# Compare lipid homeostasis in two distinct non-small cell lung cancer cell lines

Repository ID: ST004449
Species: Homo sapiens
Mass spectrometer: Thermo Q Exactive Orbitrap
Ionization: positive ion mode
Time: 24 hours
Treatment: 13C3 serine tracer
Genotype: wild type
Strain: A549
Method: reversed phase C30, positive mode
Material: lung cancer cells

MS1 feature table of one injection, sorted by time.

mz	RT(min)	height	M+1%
690.6413	29.23	2.5e5	-
490.3844	29.23	2.5e5	-
710.5163	29.23	2.3e5	-
791.7356	29.23	2.3e5	-
1008.9608	29.23	1.9e5	-
1021.8313	29.23	1.9e5	-
1026.9555	29.24	2.8e5	-
905.6989	29.24	2.5e5	-
651.6404	29.24	2.2e5	-
674.5053	29.24	2.1e5	-
442.3010	29.24	2.1e5	-
312.3260	29.24	2.0e5	-
770.7164	29.24	1.9e5	-
1312.1921	29.26	2.5e5	-
716.6018	29.27	2.2e5	-
593.5691	29.27	1.8e5	-
772.6928	29.31	2.3e5	-
635.9902	29.31	2.1e5	-
479.3922	29.33	2.8e5	-
897.6546	29.33	2.5e5	-
1247.1668	29.33	1.9e5	-
338.1747	29.34	2.0e5	-
757.6959	29.36	2.2e5	-
786.7085	29.36	1.8e5	-
635.4887	29.37	2.5e5	-
730.5696	29.39	4.7e5	-
239.1487	29.40	2.5e5	-
1014.9473	29.41	2.4e5	-
694.4965	29.41	2.1e5	-
439.2116	29.41	2.0e5	-
1021.8321	29.41	2.0e5	-
736.5434	29.41	1.8e5	-
553.5005	29.43	2.1e5	-
615.4871	29.43	1.8e5	-
719.6748	29.46	1.8e5	-
548.4264	29.47	4.3e5	-
776.6849	29.47	3.3e5	-
674.6195	29.47	2.0e5	-
786.7444	29.48	2.7e5	-
1008.9636	29.50	2.2e5	-
695.6936	29.50	1.9e5	-
259.1901	29.51	2.1e5	-
588.5549	29.51	1.8e5	-
539.3115	29.53	3.5e5	-
283.2821	29.55	2.1e5	-
1047.0052	29.57	4.2e5	-
777.7180	29.57	3.2e5	-
922.7032	29.57	3.1e5	-
565.5373	29.57	2.8e5	-
1026.9537	29.57	2.7e5	-
309.2267	29.57	2.7e5	-
709.6129	29.57	2.6e5	-
525.4699	29.57	2.4e5	-
422.2038	29.57	2.2e5	-
457.2413	29.57	2.0e5	-
677.6921	29.57	1.9e5	-
739.7455	29.57	1.8e5	-
715.6338	29.58	3.0e5	-
722.5268	29.58	2.6e5	-
440.3577	29.58	2.3e5	-
613.5672	29.58	1.9e5	-
404.2444	29.58	1.9e5	-
770.7167	29.60	1.8e5	-
847.6544	29.61	2.6e5	-
643.5780	29.63	1.9e5	-
577.9492	29.63	1.9e5	-
646.6304	29.64	4.6e5	-
696.6479	29.64	2.2e5	-
697.5882	29.65	2.7e5	-
813.7167	29.65	2.6e5	-
694.4964	29.65	2.1e5	-
776.6852	29.65	2.1e5	-
331.2165	29.65	2.1e5	-
788.7228	29.67	3.3e5	-
830.7708	29.67	3.3e5	-
815.7793	29.67	2.8e5	-
1311.1899	29.67	2.4e5	-
402.3565	29.67	2.4e5	-
710.5177	29.67	2.4e5	-
651.6399	29.67	2.3e5	-
381.3835	29.67	2.0e5	-
401.3524	29.68	3.9e5	-
711.6870	29.68	1.9e5	-
730.5716	29.72	5.8e5	-
1000.8739	29.72	3.7e5	-
773.7309	29.72	2.9e5	-
1020.9886	29.72	2.4e5	-
798.6902	29.72	2.3e5	-
606.9697	29.72	2.3e5	-
284.2663	29.72	2.2e5	-
479.3923	29.72	2.1e5	-
815.7368	29.72	1.9e5	-
389.3814	29.74	1.8e5	-
484.2695	29.76	4.4e5	-
1021.9926	29.76	2.3e5	-
551.2408	29.76	2.0e5	-
690.6410	29.76	1.9e5	-
547.2882	29.78	5.4e5	-
728.7020	29.78	5.0e5	-
814.7757	29.78	4.2e5	-
